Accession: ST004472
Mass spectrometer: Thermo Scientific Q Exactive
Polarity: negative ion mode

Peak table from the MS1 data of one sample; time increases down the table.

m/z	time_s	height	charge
349.086	256	1.7e5	-
256.019	256	1.6e5	-
299.259	256	1.5e5	-
281.041	256	1.4e5	-
145.053	256	1.4e5	-
297.243	256	1.2e5	-
96.970	256	8.8e4	-
160.043	256	8.6e4	-
128.999	256	8.5e4	-
391.288	256	8.3e4	-
159.102	256	8.3e4	-
327.077	256	7.8e4	-
131.050	256	7.7e4	-
143.990	256	7.5e4	-
158.028	256	7.1e4	-
241.181	256	7.0e4	-
88.004	256	6.6e4	-
156.018	256	5.5e4	-
173.004	256	5.5e4	-
250.072	256	5.4e4	-
194.046	256	5.4e4	-
97.965	256	5.4e4	-
180.030	256	5.3e4	-
191.047	256	5.2e4	-
240.028	256	5.1e4	-
295.228	256	5.1e4	-
78.986	256	5.0e4	-
209.067	256	4.8e4	-
221.121	256	4.8e4	-
127.040	256	4.5e4	-
128.071	257	4.7e5	-
155.082	257	4.6e5	-
162.019	257	3.2e5	-
271.228	257	2.5e5	-
213.149	257	2.4e5	-
84.020	257	2.1e5	-
215.129	257	1.9e5	-
141.092	257	1.6e5	-
167.035	257	1.3e5	-
155.108	257	1.0e5	-
189.067	257	1.0e5	-
170.082	257	9.3e4	-
211.134	257	9.2e4	-
168.030	257	8.8e4	-
185.082	257	8.5e4	-
315.196	257	8.2e4	-
112.040	257	7.9e4	-
200.129	257	6.7e4	-
167.046	257	5.6e4	-
167.071	257	4.8e4	-
142.051	257	4.7e4	-
125.097	257	4.7e4	-
255.052	259	4.7e5	-
146.025	259	4.0e5	1
235.181	259	4.0e5	-
209.045	259	3.4e5	-
255.171	259	2.6e5	-
185.118	259	2.4e5	-
130.087	259	2.2e5	-
149.024	259	2.0e5	-
233.002	259	1.9e5	-
313.094	259	1.8e5	-
157.087	259	1.5e5	-
132.045	259	1.4e5	-
201.113	259	1.3e5	-
127.076	259	1.1e5	-
311.140	259	1.1e5	-
514.284	259	9.7e4	-
187.097	259	9.5e4	-
183.102	259	9.4e4	-
143.061	259	9.2e4	-
163.015	259	9.1e4	-
277.156	259	9.0e4	-
185.035	259	8.0e4	-
192.030	259	7.7e4	-
311.223	259	7.7e4	-
176.035	259	7.7e4	-
134.894	259	7.7e4	-
178.051	259	7.1e4	-
206.082	259	7.1e4	-
71.013	259	7.0e4	-
169.087	259	6.8e4	-
203.046	259	6.6e4	-
178.014	259	6.0e4	-
91.055	259	5.7e4	-
330.109	259	5.6e4	-
113.061	259	5.5e4	-
349.202	259	5.5e4	-
227.129	259	5.4e4	-
233.057	259	5.1e4	-
198.113	259	4.9e4	-
206.046	259	4.5e4	-
766.539	260	4.6e5	1
267.090	260	3.7e5	-
156.030	260	3.5e5	-
279.098	260	3.5e5	-
184.061	260	3.2e5	-
154.051	260	2.9e5	-
85.029	260	2.8e5	-
98.025	260	2.0e5	-
161.035	260	2.0e5	-
218.093	260	2.0e5	-
140.035	260	1.9e5	-
150.056	260	1.8e5	-
170.046	260	1.6e5	-
215.015	260	1.5e5	-
124.040	260	1.2e5	-
270.207	260	1.1e5	-
196.061	260	1.1e5	-
220.038	260	8.5e4	-
122.025	260	8.1e4	-
94.030	260	7.0e4	-
126.019	260	5.7e4	-
128.035	260	5.2e4	-
139.015	260	5.1e4	-
139.076	260	5.0e4	-
99.045	260	4.8e4	-
113.035	260	4.5e4	-
120.056	260	4.4e4	-
247.120	261	4.6e5	-
184.051	261	2.8e5	-
183.066	261	2.1e5	1
165.078	261	2.0e5	-
116.934	261	1.9e5	-
263.115	261	1.4e5	-
137.083	261	8.7e4	-
261.034	261	7.9e4	-
114.936	263	4.1e5	-
146.908	263	4.7e4	-
182.082	264	4.6e4	-
232.924	264	4.5e4	-
194.940	266	4.7e4	-
193.108	267	2.0e5	-
194.906	267	9.3e4	-
333.109	267	5.5e4	-
336.898	269	9.4e4	1
133.087	269	4.3e4	-
870.586	270	1.6e5	1
868.606	270	1.4e5	1
168.056	272	9.1e4	-
212.068	272	6.6e4	-
866.554	272	5.2e4	1
864.575	272	4.7e4	1
77.969	272	4.4e4	-
842.555	273	1.5e5	1
840.575	273	1.2e5	1
251.097	273	6.3e4	-
172.061	273	5.2e4	-
187.051	275	2.4e5	1
96.977	275	2.1e5	-
258.921	275	1.5e5	-
276.931	275	1.2e5	-
94.951	275	9.9e4	-
263.052	275	7.8e4	-
295.087	275	6.3e4	-
236.033	275	5.1e4	-
188.905	275	4.9e4	-
181.062	276	4.4e5	1
166.983	276	1.1e5	-
190.037	276	7.4e4	-
200.056	276	7.0e4	-
846.586	276	6.7e4	1
844.607	276	5.7e4	1
130.931	276	4.6e4	-
298.913	276	4.3e4	-
95.980	278	3.2e5	-
78.986	278	1.2e5	-
120.016	278	1.2e5	-
159.009	278	6.9e4	-
100.985	278	6.8e4	-
173.957	278	6.6e4	-
222.990	278	6.0e4	-
176.983	278	4.4e4	-
99.006	279	1.3e5	-
156.001	279	8.8e4	-
300.968	279	7.8e4	-
818.554	279	6.7e4	1
816.575	279	5.8e4	1
174.954	279	4.4e4	-
154.947	281	3.2e5	-
96.009	281	6.7e4	-
146.082	281	5.3e4	-
196.994	282	2.3e5	-
135.031	282	6.2e4	-
232.979	282	4.7e4	-
95.010	284	7.7e4	-
96.985	284	5.2e4	-
95.010	285	1.0e5	-
134.973	288	5.6e4	-
179.038	290	4.6e5	-
235.953	290	2.6e5	-
94.951	290	8.8e4	-
173.091	290	5.4e4	-
278.000	290	5.3e4	-
124.051	296	2.0e5	-
156.998	296	6.5e4	-
106.041	297	1.1e5	-
115.003	297	5.0e4	-
109.041	298	2.2e5	-
136.991	298	4.8e4	-
105.989	301	4.5e4	-
221.104	303	1.1e5	-
86.025	304	1.8e5	-
146.966	304	1.1e5	-
205.062	304	1.0e5	-
147.032	304	4.8e4	-
219.175	306	2.5e5	1
157.997	306	6.7e4	-
74.962	306	5.2e4	-
119.947	307	1.3e5	-
147.066	307	1.2e5	-
193.072	307	4.4e4	-
210.931	309	2.6e5	-
136.040	309	1.2e5	-
209.934	309	6.2e4	-
286.912	309	5.9e4	-
207.088	309	4.9e4	-
168.066	309	4.8e4	-
250.981	310	1.8e5	-
312.908	310	1.3e5	1
158.124	310	6.3e4	-
247.120	312	8.5e4	-
252.978	312	6.0e4	-
157.998	312	5.3e4	-
167.836	313	6.3e4	-
169.833	313	5.5e4	-
223.029	315	1.4e5	-
225.026	315	1.2e5	-
206.082	315	8.0e4	-
314.905	315	5.5e4	-
234.048	316	6.0e4	-
158.126	316	5.4e4	-
415.091	316	4.5e4	-
152.883	316	4.5e4	-
227.023	316	4.3e4	-
329.152	318	2.9e5	1
242.176	318	2.7e5	-
166.051	318	8.2e4	-
110.025	318	6.9e4	-
150.886	318	4.6e4	-
194.022	318	4.5e4	-
335.125	319	4.6e5	1
371.101	319	3.4e5	1
171.056	319	3.2e5	-
173.004	319	2.7e5	-
276.978	319	2.7e5	1
184.061	319	1.6e5	-
305.114	319	1.3e5	1
329.922	319	8.1e4	-
275.981	319	6.1e4	-
135.895	319	5.6e4	-
207.047	319	5.0e4	-
212.031	319	4.4e4	-
134.894	321	4.2e5	-
128.999	321	2.8e5	-
96.970	321	2.8e5	-
130.996	321	1.9e5	-
136.891	321	1.4e5	-
98.967	321	1.3e5	-
110.899	321	4.8e4	-
210.033	321	4.5e4	-
144.035	322	2.0e5	-
97.965	322	5.3e4	-
220.971	322	4.3e4	-
330.919	324	3.6e5	1
283.083	324	8.2e4	-
337.071	324	5.8e4	-
146.032	325	1.3e5	-
145.040	327	7.5e4	-
116.004	328	1.9e5	-
118.001	330	1.2e5	-
111.020	330	5.2e4	-
157.998	331	4.3e4	-
170.051	334	1.1e5	-
169.007	334	8.9e4	-
171.004	334	8.7e4	-
203.034	336	6.9e4	-
224.007	340	1.2e5	-
172.048	340	6.8e4	-
226.004	342	5.5e4	-
276.057	345	5.1e4	-
225.051	346	5.4e4	-
252.039	346	4.4e4	-
257.068	351	3.0e5	1
222.010	352	9.0e4	-
248.973	357	7.2e4	-
278.054	357	6.6e4	-
333.109	367	1.1e5	1
301.107	369	1.3e5	-
236.033	376	6.6e4	-
335.125	379	2.2e5	1
371.101	381	1.7e5	1
167.996	392	1.2e5	-
218.933	392	5.7e4	-
168.135	394	1.6e5	-
309.171	395	4.8e4	-
167.998	396	1.8e5	-
223.054	396	5.7e4	-
221.154	399	1.7e5	1
429.651	399	4.3e4	-
236.105	401	2.3e5	1
170.071	401	1.2e5	-
169.063	402	8.7e4	-
220.147	402	5.8e4	-
345.126	404	5.1e4	-
108.045	407	2.1e5	-
203.042	407	1.5e5	-
121.053	407	8.0e4	-
227.087	408	1.3e5	-
205.039	408	6.2e4	-
121.032	409	2.1e5	-
149.998	409	6.9e4	-
120.045	409	5.3e4	-
147.012	409	4.3e4	-
189.036	411	7.0e4	-
183.041	411	5.9e4	-
766.669	411	4.3e4	-
167.996	412	2.2e5	-
287.612	412	1.5e5	-
149.997	412	7.1e4	-
170.073	412	7.0e4	-
151.062	412	6.8e4	-
136.040	412	6.0e4	-
203.950	412	5.1e4	-
360.120	414	6.7e4	-
217.030	414	5.1e4	-
767.335	414	4.6e4	-
168.136	415	2.0e5	-
182.057	415	9.1e4	-
117.038	415	6.2e4	-
242.078	415	4.6e4	-
154.062	416	4.7e5	-
74.024	416	2.8e5	-
135.048	416	5.8e4	-
213.017	416	5.6e4	-
288.619	418	1.3e5	-
92.034	421	3.9e5	-
89.043	421	1.5e5	-
328.168	421	8.0e4	-
242.042	421	4.9e4	-
220.929	422	4.4e4	-
221.041	424	1.8e5	-
179.035	424	1.3e5	-
218.935	424	1.1e5	-
165.055	424	1.0e5	-
213.051	425	1.4e5	-
223.038	425	5.4e4	-
221.139	425	4.5e4	-
295.609	426	2.7e5	-
219.140	426	1.4e5	-
158.871	426	4.9e4	-
296.617	428	4.0e5	2
135.020	428	1.6e5	-
91.030	428	1.3e5	-
327.181	428	1.1e5	-
211.036	428	1.1e5	-
309.088	428	4.6e4	-
114.936	429	4.1e5	-
149.024	429	2.6e5	-
391.070	429	9.4e4	-
243.046	429	8.7e4	-
241.030	431	1.5e5	-
167.035	431	1.0e5	-
171.102	431	1.0e5	-
311.104	431	8.6e4	-
188.023	431	7.1e4	-
167.836	431	7.0e4	-
243.027	431	5.8e4	-
312.088	431	5.6e4	-
169.833	431	5.1e4	-
157.087	431	4.9e4	-
206.082	432	4.5e5	-
231.077	432	3.2e5	-
252.054	432	3.1e5	-
127.897	432	2.8e5	-
136.863	432	2.0e5	-
172.088	432	1.4e5	-
172.040	432	1.3e5	-
254.051	432	1.2e5	-
216.078	432	1.2e5	-
578.302	432	1.0e5	-
160.051	432	5.4e4	-
219.077	432	4.7e4	-
134.865	434	4.4e5	-
134.866	434	2.6e5	-
188.035	434	2.0e5	-
147.066	434	1.7e5	-
224.165	434	1.6e5	-
926.342	434	8.4e4	-
137.083	434	8.4e4	-
942.013	434	8.1e4	-
136.862	434	6.7e4	-
251.115	434	6.1e4	-
837.672	434	6.0e4	-
215.070	434	5.9e4	-
271.041	434	5.5e4	-
540.496	434	5.5e4	-
978.678	434	5.4e4	-
349.996	434	4.9e4	-
178.051	435	4.4e5	-
